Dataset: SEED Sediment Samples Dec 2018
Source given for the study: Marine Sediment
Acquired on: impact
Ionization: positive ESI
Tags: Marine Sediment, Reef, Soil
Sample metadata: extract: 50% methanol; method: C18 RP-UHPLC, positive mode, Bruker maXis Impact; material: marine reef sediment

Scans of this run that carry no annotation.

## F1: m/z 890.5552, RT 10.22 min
90.9759	82
158.9605	147
174.9470	63
200.9480	192
216.9174	395
218.9154	102
226.9467	999
284.9096	42
294.9285	55
310.9216	86
336.9207	90
342.8892	42
352.8905	364
362.9207	118
378.9147	43
410.8456	108
412.8395	81
420.8792	140
422.8717	44
446.8853	45
480.8323	53
750.4474	91
750.9360	70
825.0153	46
859.5312	57
860.0300	59
867.8088	44
890.5564	799

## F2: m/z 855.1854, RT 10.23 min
90.9741	19
158.9610	28
174.9494	33
200.9483	30
216.9189	42
218.9137	17
226.9464	96
242.9324	15
310.9221	70
311.9222	12
336.9268	9
378.8123	11
378.9050	44
388.8491	10
412.8518	8
420.8733	12
422.8699	10
430.9041	10
446.8934	47
447.8918	12
462.8633	8
514.8777	21
582.8714	16
824.5246	27
825.0190	11
825.5198	9
853.5820	11
855.1877	999

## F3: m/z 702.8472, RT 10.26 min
90.9747	72
158.9604	226
200.9466	190
216.9210	33
226.9461	999
227.9478	45
294.9359	23
336.9155	27
362.9148	136
363.9185	31
430.9133	33
699.4659	20
699.9617	42

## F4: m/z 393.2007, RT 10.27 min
90.9748	117
393.1994	999

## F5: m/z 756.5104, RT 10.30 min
90.9755	81
158.9599	354
200.9482	102
208.8875	37
216.9173	576
218.9168	173
226.9464	999
232.9074	37
276.8720	44
284.8040	39
284.9057	48
294.9352	60
336.9167	56
352.8898	311
362.9212	111
420.8784	133
430.9053	60
472.8928	35
712.3568	48
721.4528	33
721.9683	38
753.4813	66
756.5085	614

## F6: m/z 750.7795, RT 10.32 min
80.9470	47
90.9753	140
158.9618	344
200.9469	230
206.8880	49
216.9173	908
218.9150	238
226.9463	999
294.9302	117
342.8594	111
344.8638	66
352.8927	211
354.8871	140
362.9165	77
410.8460	127
420.8839	149
472.8941	61
708.8102	47
709.3630	201
710.3627	64
711.3612	58
747.5592	76

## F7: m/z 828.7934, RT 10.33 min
80.9464	28
90.9768	84
158.9604	240
200.9476	117
216.9182	302
218.9161	83
226.9468	999
232.9081	28
284.9068	40
294.9341	125
336.9193	47
352.8913	411
354.8856	114
362.9173	243
420.8760	273
421.9038	33
422.8700	107
430.9058	136
486.7882	25
488.8637	117
490.8643	31
556.8438	49
793.5141	33
825.0024	24
825.5313	45

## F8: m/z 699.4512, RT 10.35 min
90.9748	70
158.9600	283
200.9478	165
216.9173	75
226.9457	999
227.9488	42
294.9319	24
336.9205	21
362.9158	141
430.9042	48
699.4545	70

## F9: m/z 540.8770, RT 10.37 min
64.9766	83
90.9746	22
158.9615	87
200.9478	999
201.9509	27
216.9148	21
218.9140	31
226.9463	32
256.2577	166
274.2710	35
282.2729	22
283.2578	47
284.2899	36
285.2951	24
311.2889	104
312.2912	22
336.9156	56
539.3033	33

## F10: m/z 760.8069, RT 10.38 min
90.9751	48
158.9598	170
200.9473	101
216.9179	421
218.9156	151
226.9462	999
227.9499	31
284.9074	28
294.9316	86
336.9201	46
352.8897	212
354.8879	76
362.9181	126
420.8717	136
422.8763	67
430.9055	54
488.8702	20
757.4730	23
757.5182	26

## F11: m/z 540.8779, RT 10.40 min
64.9770	64
90.9752	28
158.9596	52
200.9477	999
216.9165	27
226.9499	28
256.2591	90
268.9338	23
282.2753	29
283.2606	73
284.2626	32
284.2902	50
311.2897	134
538.3250	27

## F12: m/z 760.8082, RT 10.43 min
90.9746	87
158.9608	160
200.9508	60
216.9187	395
218.9150	186
226.9472	999
227.9505	49
228.9573	20
284.9058	45
294.9317	43
326.8912	48
336.9174	30
352.8890	204
353.8944	26
354.8848	63
362.9190	160
420.8745	167
422.8718	84
430.9085	78
488.8640	33
556.8734	20
757.3673	23
757.5155	37
758.0038	49
758.5187	25
